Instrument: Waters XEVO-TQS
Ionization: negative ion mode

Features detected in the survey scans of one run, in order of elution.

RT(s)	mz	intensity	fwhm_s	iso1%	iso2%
563	190.739	9.3e6	8	-	-
563	190.675	8.2e6	8	-	-
563	190.931	7.7e6	8	-	-
563	191.059	6.7e6	8	-	-
563	190.867	6.6e6	8	-	-
563	190.803	6.5e6	8	-	-
563	190.611	6.0e6	8	-	-
563	161.538	5.7e6	6	-	-
563	146.425	5.5e6	8	-	-
563	161.730	5.3e6	10	-	-
563	160.193	5.3e6	18	-	-
563	161.858	5.0e6	8	-	-
563	162.050	4.9e6	8	-	-
563	161.474	4.9e6	10	-	-
563	259.895	4.9e6	8	-	-
563	161.602	4.8e6	10	-	-
563	162.114	4.8e6	6	-	-
563	161.794	4.5e6	8	-	-
563	191.251	4.2e6	6	-	-
563	98.844	4.2e6	10	-	-
563	161.922	4.1e6	8	-	-
563	260.023	2.6e6	8	-	-
565	161.986	5.2e6	12	-	-
565	330.777	4.6e6	8	-	-
565	259.831	4.5e6	10	-	-
565	332.506	4.2e6	8	-	-
565	161.410	2.9e6	10	-	-
565	328.728	2.4e6	10	-	-
567	334.683	4.4e6	8	-	-
567	330.329	3.4e6	8	-	-
569	223.973	3.1e6	10	-	-
569	97.050	3.0e6	8	-	-
569	223.717	2.9e6	12	-	-
571	61.827	5.3e6	16	-	-
573	124.011	1.5e6	16	-	-
573	123.499	1.4e6	12	-	-
575	123.883	1.2e6	18	-	-
577	310.672	1.6e6	16	-	-
577	135.731	1.2e6	14	-	-
579	61.763	4.6e6	18	-	-
579	60.802	1.1e6	12	-	-
583	325.335	2.3e6	12	-	-
585	218.722	6.3e5	10	-	-
